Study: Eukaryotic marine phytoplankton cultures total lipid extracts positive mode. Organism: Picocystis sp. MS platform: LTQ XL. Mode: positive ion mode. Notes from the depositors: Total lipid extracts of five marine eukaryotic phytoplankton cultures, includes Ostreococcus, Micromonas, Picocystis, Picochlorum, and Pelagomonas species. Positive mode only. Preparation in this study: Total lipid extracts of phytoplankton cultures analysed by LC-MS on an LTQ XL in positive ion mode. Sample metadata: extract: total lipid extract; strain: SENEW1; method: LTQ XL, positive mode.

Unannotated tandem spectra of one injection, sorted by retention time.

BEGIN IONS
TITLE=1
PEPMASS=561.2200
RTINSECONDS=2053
227.254 108
243.186 432
261.087 544
273.077 153
275.078 114
279.271 117
317.221 999
335.157 705
351.268 100
371.233 320
415.019 139
456.899 154
489.258 168
543.471 101
END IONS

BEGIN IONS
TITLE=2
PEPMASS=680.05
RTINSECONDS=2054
497.375 47
515.323 362
516.240 999
517.430 225
518.372 39
618.942 70
621.345 113
623.286 186
624.381 73
652.346 35
660.488 105
661.375 556
662.354 281
663.440 418
END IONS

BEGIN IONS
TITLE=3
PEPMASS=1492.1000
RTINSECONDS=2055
828.750 376
1350.560 312
1367.533 740
1384.265 341
1392.570 313
1429.373 325
1448.684 598
1450.399 999
1455.488 460
1460.520 330
1464.571 352
1472.611 311
1474.036 387
1475.061 456
END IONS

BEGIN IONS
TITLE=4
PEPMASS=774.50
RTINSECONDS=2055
478.209 210
496.445 458
517.240 119
518.293 224
573.344 174
591.330 155
634.049 112
693.504 125
742.428 432
743.520 207
755.340 505
756.455 999
757.507 344
758.898 163
END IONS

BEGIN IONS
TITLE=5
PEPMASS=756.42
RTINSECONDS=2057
359.223 132
495.504 101
496.213 109
500.377 212
601.405 256
615.453 999
616.623 184
679.094 104
696.308 236
713.348 201
736.820 116
737.489 139
738.142 264
739.189 212
END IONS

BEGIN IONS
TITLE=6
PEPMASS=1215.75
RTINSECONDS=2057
1076.549 311
1123.166 247
1124.016 135
1152.467 139
1176.667 255
1178.273 273
1179.271 314
1186.986 208
1188.424 274
1190.021 184
1193.277 999
1197.622 607
1198.408 141
1202.874 150
END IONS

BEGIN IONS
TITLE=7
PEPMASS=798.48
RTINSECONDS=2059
496.324 117
523.442 186
524.410 124
537.427 95
551.431 130
677.393 358
737.262 384
738.442 999
739.454 496
760.822 908
761.782 251
762.751 556
779.531 234
780.522 350
END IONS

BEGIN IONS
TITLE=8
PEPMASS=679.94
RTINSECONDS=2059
515.253 256
516.281 999
517.328 194
518.443 31
567.193 39
605.409 23
621.373 60
622.599 56
623.339 142
624.321 42
660.284 44
661.276 238
662.352 110
663.468 71
END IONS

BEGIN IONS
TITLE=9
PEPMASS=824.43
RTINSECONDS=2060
523.414 309
549.358 398
550.721 254
551.430 999
552.389 146
577.587 174
641.472 124
703.409 132
763.345 407
764.434 277
765.456 522
804.750 480
805.489 560
806.341 592
END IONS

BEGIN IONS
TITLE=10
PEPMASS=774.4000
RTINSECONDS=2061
476.382 100
478.193 174
478.847 81
496.361 255
518.416 113
634.151 134
714.529 154
738.125 108
742.501 211
743.574 130
755.402 482
756.406 999
757.163 179
762.640 147
END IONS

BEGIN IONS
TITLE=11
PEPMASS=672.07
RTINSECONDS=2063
184.082 266
313.348 573
331.138 999
459.157 180
475.380 177
492.121 202
492.753 551
635.509 276
637.131 384
653.041 371
653.871 499
654.828 934
655.447 328
670.559 247
END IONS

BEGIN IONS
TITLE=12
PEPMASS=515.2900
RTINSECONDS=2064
180.055 24
185.038 293
203.063 192
232.028 36
232.977 60
259.132 437
353.222 999
354.178 48
497.398 330
498.449 163
END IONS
